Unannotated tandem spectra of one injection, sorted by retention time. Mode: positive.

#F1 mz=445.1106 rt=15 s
62.9822 = 13
69.8861 = 11
81.0742 = 11
85.0286 = 24
104.9926 = 12
120.9261 = 13
120.9663 = 28
136.9403 = 59
148.9407 = 77
158.9285 = 14
158.9966 = 18
164.9206 = 57
170.9971 = 22
180.8944 = 27
192.9475 = 152
200.9749 = 22
219.0175 = 25
222.9579 = 31
240.9673 = 27
249.0289 = 20
264.9697 = 49
267.0455 = 48
279.0378 = 22
282.9788 = 52
355.0007 = 104
367.2455 = 15
445.1125 = 999

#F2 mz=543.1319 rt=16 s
52.0205 = 6
59.8878 = 6
61.9412 = 7
62.9821 = 17
75.9272 = 7
158.9643 = 46
167.1194 = 8
200.9746 = 170
260.9837 = 10
363.0695 = 13
381.0810 = 136
485.3037 = 62
486.3092 = 35
543.1331 = 999

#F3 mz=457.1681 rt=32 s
58.2740 = 672
73.7417 = 923
81.5624 = 860
125.4571 = 805
162.9308 = 999
219.4272 = 874

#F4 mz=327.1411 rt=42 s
67.9197 = 37
89.0597 = 83
135.0806 = 53
187.0281 = 72
215.0588 = 56
280.8477 = 51
309.1289 = 61
327.1416 = 999

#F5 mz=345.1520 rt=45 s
55.0134 = 44
55.9882 = 40
60.0562 = 45
114.1028 = 47
137.0600 = 223
163.0050 = 71
181.0493 = 86
207.0312 = 98
240.1590 = 73
307.8151 = 55
345.1522 = 999

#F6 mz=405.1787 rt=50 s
123.0803 = 43
181.0502 = 176
199.0641 = 520
217.0751 = 723
227.0597 = 88
235.0851 = 48
242.9957 = 77
245.0697 = 999
263.0809 = 77
341.1634 = 70
359.1740 = 51
365.0370 = 37

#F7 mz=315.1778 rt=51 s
56.9652 = 32
111.8502 = 31
125.0969 = 54
145.8381 = 35
163.0375 = 40
173.0126 = 155
191.0229 = 114
199.0635 = 76
215.0366 = 44
217.0757 = 46
234.9908 = 63
248.9267 = 40
264.8990 = 36
297.0323 = 61
297.1011 = 78
297.1312 = 55
315.1786 = 999

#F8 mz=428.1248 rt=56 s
50.4802 = 139
53.2646 = 132
55.4911 = 216
60.4835 = 138
87.5465 = 204
94.6998 = 154
95.2010 = 156
119.7750 = 175
204.3491 = 200
428.1254 = 999

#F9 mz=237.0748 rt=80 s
56.9655 = 62
77.9066 = 56
87.0446 = 69
93.0704 = 80
95.0493 = 132
99.0442 = 79
115.9790 = 58
123.0443 = 102
131.0494 = 116
135.0514 = 63
145.0167 = 69
151.0394 = 999
162.0199 = 63
163.0751 = 119
187.0389 = 141
190.1224 = 248
191.0707 = 462
219.0663 = 506
219.1018 = 114
237.0742 = 894

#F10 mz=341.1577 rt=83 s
65.0782 = 27
102.0474 = 27
323.1470 = 156
333.7397 = 29
341.1578 = 999

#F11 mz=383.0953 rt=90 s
102.0564 = 53
362.7140 = 53
383.0903 = 999

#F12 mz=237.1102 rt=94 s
95.0494 = 58
109.0648 = 65
120.0890 = 35
151.0389 = 126
237.1103 = 999

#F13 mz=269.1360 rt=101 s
58.0174 = 27
61.0077 = 25
111.9454 = 29
259.2777 = 33
269.1358 = 999

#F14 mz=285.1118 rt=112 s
86.0964 = 20
133.0645 = 11
137.0598 = 22
146.0361 = 11
161.0599 = 201
165.0698 = 46
193.0652 = 70
210.0674 = 35
221.0600 = 199
222.0656 = 21
225.0914 = 559
226.0936 = 30
238.0617 = 32
253.0860 = 999
254.0900 = 103
267.1570 = 90
270.0881 = 51
285.1107 = 603

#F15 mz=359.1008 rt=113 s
60.0559 = 12
151.0389 = 12
199.0275 = 228
217.0387 = 999
218.0424 = 15
233.0111 = 57
235.0269 = 14
235.0491 = 426
235.0734 = 17
236.0522 = 15
254.1754 = 35
281.0829 = 11
359.1017 = 215

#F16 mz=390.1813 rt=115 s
52.9980 = 50
137.0595 = 380
149.0602 = 89
151.0392 = 116
165.0891 = 61
185.0808 = 68
214.0483 = 54
214.8750 = 62
371.2159 = 67
390.1819 = 999

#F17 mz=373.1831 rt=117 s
50.0585 = 26
86.0967 = 28
132.0545 = 36
147.0421 = 214
151.0392 = 32
185.0798 = 40
203.0564 = 42
211.1448 = 45
232.0173 = 31
339.4218 = 31
373.1839 = 999

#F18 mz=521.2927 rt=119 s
98.8838 = 50
137.0597 = 99
140.9580 = 48
185.0811 = 260
381.7610 = 66
521.2944 = 999

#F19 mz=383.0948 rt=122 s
69.9088 = 16
181.0480 = 24
185.0803 = 26
238.0730 = 23
383.0927 = 999

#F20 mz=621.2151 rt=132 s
65.0567 = 19
70.9744 = 21
101.9598 = 25
126.0629 = 21
140.0683 = 149
167.0700 = 25
185.0811 = 51
341.0979 = 26
560.4310 = 37
573.1940 = 521
574.1970 = 44
621.2163 = 999

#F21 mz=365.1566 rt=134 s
56.9651 = 9
73.0566 = 7
98.0836 = 8
107.0494 = 10
163.0278 = 77
189.0426 = 41
207.0541 = 109
229.0710 = 10
233.0697 = 121
251.0804 = 80
259.0848 = 12
269.0785 = 8
277.0954 = 88
277.1220 = 13
321.1232 = 76
321.1541 = 14
347.1676 = 230
365.1541 = 999

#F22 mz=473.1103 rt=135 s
137.0602 = 20
161.0575 = 12
194.9745 = 27
208.9899 = 81
237.0217 = 25
239.0007 = 23
255.0315 = 881
256.0349 = 81
272.0354 = 16
280.0404 = 15
310.0503 = 218
311.0573 = 999
312.0611 = 92
329.0677 = 99
407.4092 = 14
434.6613 = 14

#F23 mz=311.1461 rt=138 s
62.9947 = 9
69.0338 = 14
70.0655 = 19
71.0495 = 9
97.0285 = 10
98.9757 = 14
99.0440 = 18
112.0867 = 20
123.0806 = 15
133.0648 = 12
153.0553 = 10
161.0963 = 15
167.0709 = 12
197.0803 = 11
211.0756 = 546
212.0792 = 49
225.0915 = 61
225.1117 = 17
245.0961 = 12
251.1069 = 38
253.0862 = 116
254.0901 = 11
267.1212 = 63
269.1152 = 17
275.1068 = 18
275.8819 = 11
292.1239 = 12
292.1914 = 16
293.1377 = 102
311.1466 = 999

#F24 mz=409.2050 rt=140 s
278.1613 = 152
391.1943 = 886
392.1974 = 70
409.2068 = 999

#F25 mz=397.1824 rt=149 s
65.9659 = 33
87.0442 = 57
149.0951 = 43
163.0749 = 40
181.0492 = 177
259.0731 = 50
266.1493 = 83
290.8888 = 42
397.1804 = 999

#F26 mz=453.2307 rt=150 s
181.0500 = 9
435.2205 = 766
436.2243 = 57
453.2312 = 999

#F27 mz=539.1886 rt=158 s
83.0495 = 14
95.8690 = 11
158.8871 = 12
175.0368 = 631
176.0401 = 18
181.0490 = 16
304.8689 = 15
539.1888 = 999

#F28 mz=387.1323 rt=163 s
151.0391 = 20
167.0706 = 19
169.0499 = 17
175.0282 = 12
181.0492 = 22
195.0327 = 13
213.0435 = 297
231.0543 = 999
232.0570 = 33
247.0269 = 46
249.0647 = 338
250.0677 = 17
254.0700 = 14
387.1334 = 237

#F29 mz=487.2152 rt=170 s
86.0969 = 26
87.0440 = 26
89.0598 = 44
97.0283 = 29
103.0392 = 24
114.1029 = 20
135.0800 = 26
181.0506 = 34
184.0735 = 53
355.1707 = 34
487.2138 = 999

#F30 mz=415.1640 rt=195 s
171.0329 = 18
189.0434 = 13
209.0483 = 26
227.0592 = 293
228.0626 = 11
245.0698 = 999
246.0732 = 42
263.0803 = 504
264.0842 = 25
415.1642 = 240

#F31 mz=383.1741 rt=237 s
56.9653 = 32
71.0495 = 11
81.0702 = 11
93.0703 = 11
95.0858 = 13
97.0649 = 11
99.0444 = 25
123.0417 = 50
125.0959 = 11
135.0805 = 11
185.0850 = 31
201.0794 = 19
203.0956 = 203
211.0631 = 30
211.1447 = 31
221.1061 = 68
229.0750 = 528
230.0787 = 26
247.0856 = 999
248.0895 = 43
252.0917 = 14
265.0961 = 59
365.1424 = 27
365.1963 = 10

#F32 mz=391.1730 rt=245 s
373.1992 = 12
391.1731 = 999

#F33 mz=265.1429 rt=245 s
69.0702 = 45
71.0494 = 43
73.0286 = 45
81.0700 = 72
89.0598 = 61
93.0699 = 63
95.0492 = 107
95.0856 = 80
99.0443 = 90
105.0700 = 105
107.0856 = 59
109.0648 = 68
111.0442 = 164
119.0857 = 131
121.0647 = 64
123.0803 = 56
131.0854 = 66
133.0649 = 64
135.0803 = 76
137.0959 = 66
143.0857 = 43
145.1015 = 82
147.0805 = 134
149.0961 = 56
159.0803 = 90
159.1172 = 114
175.0756 = 144
187.1117 = 113
189.0909 = 53
193.0862 = 262
201.1275 = 45
205.1222 = 59
211.1116 = 54
247.1310 = 100
247.1689 = 44
265.1420 = 999

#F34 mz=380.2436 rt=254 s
71.0496 = 60
81.0702 = 68
93.0702 = 91
95.0859 = 68
98.0602 = 86
99.0443 = 123
107.0857 = 95
109.0650 = 117
119.0859 = 73
121.1014 = 118
123.0419 = 66
123.0809 = 101
124.0761 = 104
125.0964 = 88
126.0915 = 999
127.1123 = 60
133.1015 = 70
135.0810 = 93
137.0961 = 58
145.1016 = 38
149.0965 = 116
150.0917 = 87
153.0918 = 60
172.1337 = 59
180.1387 = 72
190.1228 = 121
191.1076 = 58
193.1226 = 57
206.1547 = 85
208.1335 = 367
234.1491 = 153
252.1600 = 408
344.2229 = 38
362.2339 = 356
363.2659 = 75
380.2459 = 561

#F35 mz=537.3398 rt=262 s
55.0548 = 12
67.0547 = 12
79.0547 = 20
81.0704 = 15
83.0498 = 12
86.0972 = 13
89.0601 = 23
91.0547 = 13
93.0706 = 17
95.0494 = 22
95.0860 = 18
97.0647 = 12
99.0445 = 17
105.0705 = 15
107.0861 = 16
109.0653 = 20
109.1014 = 13
121.0650 = 14
123.0811 = 19
125.0967 = 25
137.0605 = 27
137.0966 = 16
145.1025 = 12
147.1177 = 13
149.0963 = 20
151.0758 = 14
153.0549 = 12
184.0739 = 24
236.7514 = 12
249.1104 = 17
388.2285 = 16
406.2367 = 26
467.6816 = 13
470.8902 = 13
519.3306 = 24
537.3435 = 999

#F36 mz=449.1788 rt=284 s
221.1411 = 12
272.2011 = 99
273.2047 = 30
276.1958 = 55
277.1993 = 12
290.2116 = 999
291.2150 = 314
333.0956 = 11
449.1790 = 379

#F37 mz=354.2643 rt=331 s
55.0547 = 189
57.0704 = 80
67.0546 = 303
69.0703 = 223
71.0495 = 106
71.0859 = 101
81.0702 = 363
83.0857 = 261
93.0698 = 211
95.0493 = 76
95.0858 = 359
97.1014 = 195
99.0439 = 115
99.0804 = 61
100.1123 = 210
107.0857 = 196
109.1013 = 327
111.0809 = 62
119.0856 = 69
121.1014 = 108
123.1168 = 79
125.0963 = 120
133.1011 = 115
135.0809 = 75
137.0961 = 66
145.1019 = 75
154.1230 = 100
165.1283 = 93
167.1056 = 59
172.1336 = 100
183.1026 = 70
214.1479 = 81
228.1606 = 89
279.1943 = 71
336.2531 = 95
354.2690 = 999

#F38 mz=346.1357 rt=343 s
56.9653 = 165
95.0856 = 11
136.9215 = 65
154.9322 = 243
172.9429 = 999
190.9535 = 909
195.9593 = 24
208.9639 = 37
213.9700 = 15
243.1636 = 19
261.1745 = 12
305.1100 = 16
323.1195 = 150
324.1236 = 16
341.1310 = 499
342.1340 = 38

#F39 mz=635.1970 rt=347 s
81.0336 = 12
95.0492 = 24
105.0336 = 808
105.0695 = 19
106.0370 = 28
125.0963 = 13
149.0599 = 999
150.0633 = 50
150.9842 = 137
176.9997 = 21
182.9742 = 23
194.9738 = 36
195.0109 = 18
212.9846 = 142
220.9900 = 118
227.1276 = 13
239.0004 = 260
240.0033 = 15
264.0203 = 12
265.0158 = 310
266.0186 = 22
283.0263 = 502
284.0294 = 29
306.0409 = 13
325.0158 = 173
326.0172 = 17
343.0269 = 117
345.1515 = 18
363.1615 = 16
369.0422 = 170
370.0460 = 13
387.0530 = 154
388.0558 = 12
467.0110 = 18
555.2412 = 52
635.1981 = 35

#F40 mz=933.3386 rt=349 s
95.0493 = 12
105.0336 = 96
149.0599 = 512
150.0635 = 14
160.9918 = 12
179.0016 = 78
197.0124 = 512
215.0229 = 187
223.0280 = 78
241.0389 = 22
249.0440 = 33
267.0541 = 384
268.0581 = 11
285.0643 = 79
327.0548 = 183
328.0587 = 11
328.9992 = 14
345.0657 = 51
347.0121 = 49
371.0806 = 368
372.0841 = 34
389.0907 = 58
451.0378 = 494
452.0372 = 60
469.0483 = 312
470.0531 = 24
619.2257 = 999
620.2296 = 165

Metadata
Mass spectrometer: Q Exactive
Run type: blank
Method: C18 RP-UHPLC Q Exactive positive
Study: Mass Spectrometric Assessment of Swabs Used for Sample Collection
